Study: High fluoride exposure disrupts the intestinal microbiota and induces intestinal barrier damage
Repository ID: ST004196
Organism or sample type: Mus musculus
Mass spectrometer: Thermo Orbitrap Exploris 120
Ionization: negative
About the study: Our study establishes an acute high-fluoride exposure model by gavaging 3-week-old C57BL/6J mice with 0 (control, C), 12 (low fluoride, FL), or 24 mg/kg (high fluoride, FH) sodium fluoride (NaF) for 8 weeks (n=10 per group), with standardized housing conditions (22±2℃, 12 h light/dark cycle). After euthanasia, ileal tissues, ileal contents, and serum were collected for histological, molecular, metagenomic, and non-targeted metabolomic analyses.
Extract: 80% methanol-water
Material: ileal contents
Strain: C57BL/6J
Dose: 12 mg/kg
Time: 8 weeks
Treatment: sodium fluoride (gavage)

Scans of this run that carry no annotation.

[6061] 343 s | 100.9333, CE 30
99.9254 1
100.9333 100
100.9610 1

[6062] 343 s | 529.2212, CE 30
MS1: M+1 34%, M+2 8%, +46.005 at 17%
100.9334 18
116.9282 100
141.9597 2
142.9436 4
157.0612 2
180.9706 6
186.9330 2
197.9497 3
222.9815 7
224.9615 3
225.9442 5
226.9755 2
255.2322 18
256.9859 2
374.1769 2
388.1931 2
389.1892 8
391.2042 2
407.1989 18
419.2012 2
421.2167 3
431.2009 10
437.2102 2
445.1786 10
449.2100 20
475.1866 2
480.3088 7
529.2193 11

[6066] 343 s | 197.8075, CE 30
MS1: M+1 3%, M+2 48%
160.8418 24
162.8387 63
197.8074 100

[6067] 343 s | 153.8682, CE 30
153.8683 100
153.9012 1

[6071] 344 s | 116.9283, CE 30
99.9257 1
116.9283 100

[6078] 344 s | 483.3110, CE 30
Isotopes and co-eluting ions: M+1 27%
78.9589 1
100.9336 1
116.9280 1
152.9955 4
153.9995 1
203.0813 1
255.2325 7
256.2367 1
256.9857 6
274.9956 1
396.2224 1
483.3110 100

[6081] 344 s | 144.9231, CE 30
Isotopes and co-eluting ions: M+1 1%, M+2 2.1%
100.9333 100
101.9335 2
116.9282 1
144.9232 2

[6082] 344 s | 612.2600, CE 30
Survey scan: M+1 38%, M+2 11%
116.9282 100
117.9285 2

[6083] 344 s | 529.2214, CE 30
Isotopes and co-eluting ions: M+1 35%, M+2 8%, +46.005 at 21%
100.9334 13
101.9335 4
116.9283 67
117.9284 24
142.9440 2
157.0624 3
180.9704 4
181.9720 2
222.9812 4
223.9828 2
224.0690 9
224.9619 2
225.9440 2
226.9458 2
242.0787 2
255.2323 100
375.1806 2
389.1930 3
390.1911 5
407.2015 3
408.2017 13
422.2151 3
432.2026 9
446.1811 8
449.2108 3
450.2125 18
476.1894 2
480.3084 46

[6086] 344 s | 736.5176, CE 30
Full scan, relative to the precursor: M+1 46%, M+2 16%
736.1679 1
736.5150 100
736.7903 1
736.8600 1

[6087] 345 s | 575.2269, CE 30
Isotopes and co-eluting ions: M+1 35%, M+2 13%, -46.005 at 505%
80.9652 2
100.9334 100
104.1417 2
116.9283 2
142.8858 2
144.9232 49
241.2153 2
267.0720 4
279.2325 7
295.2282 2
311.2224 8
312.2247 3
313.2378 3
375.0038 2
530.2589 2

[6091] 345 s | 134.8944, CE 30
117.9178 1
134.8943 100

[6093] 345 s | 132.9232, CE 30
100.9334 22
115.9204 100
116.9203 4
132.9231 41

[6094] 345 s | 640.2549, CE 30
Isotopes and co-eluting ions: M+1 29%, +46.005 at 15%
71.0139 1
89.0242 4
91.0401 2
96.9599 4
100.9334 100
101.0243 3
101.9336 3
112.0753 1
113.0244 2
116.9281 7
119.0347 2
125.0238 1
144.9230 60
145.9233 1
224.0674 1
235.0823 2
241.2153 2
241.2430 1
335.2697 2
355.2628 4
367.2599 8
381.2696 1
397.2683 4
399.3138 1
523.3105 2
536.2433 9
580.2285 3
593.3848 1

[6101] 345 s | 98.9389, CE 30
55.0188 1
98.9389 100

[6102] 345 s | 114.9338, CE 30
41.9985 1
97.9310 2
99.9256 4
114.9338 100

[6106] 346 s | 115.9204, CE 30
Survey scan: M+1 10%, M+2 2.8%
99.9256 4
115.9204 100

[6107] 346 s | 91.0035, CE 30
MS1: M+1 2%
44.9981 100

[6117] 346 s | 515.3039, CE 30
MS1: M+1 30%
57.2570 4
100.9337 1
447.3120 1
515.3031 100

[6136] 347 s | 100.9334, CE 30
99.9255 1
100.9334 100

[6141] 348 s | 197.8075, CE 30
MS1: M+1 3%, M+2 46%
160.8417 24
162.8387 63
197.8075 100

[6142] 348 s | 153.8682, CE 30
153.8682 100
153.9008 1

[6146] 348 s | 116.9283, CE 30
99.9257 2
116.9283 100

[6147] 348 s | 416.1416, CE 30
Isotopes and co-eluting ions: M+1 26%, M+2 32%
99.9255 6
103.9123 5
118.8993 12
119.9075 13
135.9022 7
152.9948 1
216.8537 3
238.0255 1
303.2808 1
318.1672 1
324.1313 2
334.1598 4
336.1750 3
344.1418 2
350.1545 6
352.1685 1
354.1417 3
360.1380 9
362.1541 30
376.1336 1
378.1490 10
379.1544 2
380.1650 100
381.1676 3
396.1598 37
397.1185 1
398.1283 2
416.1411 8

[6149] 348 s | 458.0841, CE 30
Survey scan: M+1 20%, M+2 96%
50.9267 1
125.8729 22
160.8418 22
183.8788 4
196.8864 3
211.9104 1
239.9422 1
252.9485 2
306.9952 2
308.0030 12
321.0115 4
349.0433 1
386.1293 2
392.0979 2
422.1072 100
423.1138 2

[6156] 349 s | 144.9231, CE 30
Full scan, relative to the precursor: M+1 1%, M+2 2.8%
100.9333 100
101.9335 2
116.9283 1
144.9232 2

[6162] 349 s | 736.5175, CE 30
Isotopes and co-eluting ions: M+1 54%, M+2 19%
81.8371 4
736.5167 100

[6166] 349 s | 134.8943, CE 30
117.9176 1
134.8943 100

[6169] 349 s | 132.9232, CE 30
100.9334 23
115.9204 100
116.9203 3
132.9231 41

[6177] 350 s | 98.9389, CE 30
55.0189 1
98.9389 100

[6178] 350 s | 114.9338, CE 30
41.9985 1
97.9314 1
99.9255 5
114.9338 100

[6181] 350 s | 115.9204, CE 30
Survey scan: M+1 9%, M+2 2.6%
99.9256 4
115.9204 100

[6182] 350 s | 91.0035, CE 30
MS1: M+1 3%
44.9981 100

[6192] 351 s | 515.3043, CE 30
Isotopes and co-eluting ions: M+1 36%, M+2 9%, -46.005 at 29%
116.9281 1
224.0710 1
464.3141 2
465.3170 6
466.3288 2
515.3031 100

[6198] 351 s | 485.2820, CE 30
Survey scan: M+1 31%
53.9213 100
53.9260 27
359.9020 13
417.2765 15

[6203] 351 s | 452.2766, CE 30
78.9590 1
79.9574 1
120.9601 3
140.0111 1
196.0378 10
214.0466 2
255.1973 2
255.2325 100
256.2356 3
323.2404 5
399.2634 1
406.2643 8
407.2788 25
452.2750 11

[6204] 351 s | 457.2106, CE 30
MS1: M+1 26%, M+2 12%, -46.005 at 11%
100.9330 1
107.0173 2
128.0356 2
146.0465 1
160.8423 2
235.0839 2
310.9917 1
393.1432 1
393.1942 100
394.1974 3
422.1027 1

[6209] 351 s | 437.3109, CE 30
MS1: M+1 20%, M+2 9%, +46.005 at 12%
78.9588 30
91.0403 4
116.9282 8
140.0113 27
152.9955 100
196.0377 60
197.0416 20
239.2377 10
240.2414 17
241.2189 5
312.2363 13
358.2423 5
376.2372 10
391.2837 31

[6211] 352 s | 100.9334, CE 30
99.9256 1
100.9333 100

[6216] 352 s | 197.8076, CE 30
160.8417 23
162.8387 63
197.8074 100

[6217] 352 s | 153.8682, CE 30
153.8683 100
153.9008 1

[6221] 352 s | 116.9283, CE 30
73.0292 1
99.9257 1
116.9283 100

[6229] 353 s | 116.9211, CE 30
99.9257 100

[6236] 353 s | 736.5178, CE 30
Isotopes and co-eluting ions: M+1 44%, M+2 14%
736.1666 1
736.5150 100
736.7895 1
736.8596 1

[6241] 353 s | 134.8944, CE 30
117.9178 1
134.8943 100

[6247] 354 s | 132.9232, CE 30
100.9334 23
115.9204 100
116.9204 3
132.9231 40

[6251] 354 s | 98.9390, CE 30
55.0189 1
98.9389 100

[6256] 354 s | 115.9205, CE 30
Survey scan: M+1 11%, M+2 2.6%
99.9256 3
115.9204 100

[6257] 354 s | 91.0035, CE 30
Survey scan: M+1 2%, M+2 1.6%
44.9981 100

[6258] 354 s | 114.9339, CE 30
41.9984 1
97.9314 2
99.9256 5
114.9338 100

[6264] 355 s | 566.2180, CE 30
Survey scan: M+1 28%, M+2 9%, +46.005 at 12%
78.9589 10
100.9334 7
116.9286 5
141.9599 17
152.9955 39
162.8389 17
163.8962 5
164.9053 5
178.8842 5
180.8896 12
196.8945 6
205.9314 7
222.9343 5
224.0686 10
235.9180 4
236.9263 5
269.2478 16
281.2478 100
417.1503 4
423.2523 10
464.2775 7
473.1744 5
489.1703 13
506.1760 14
506.3231 34
530.1960 17
548.2115 6
566.2184 15
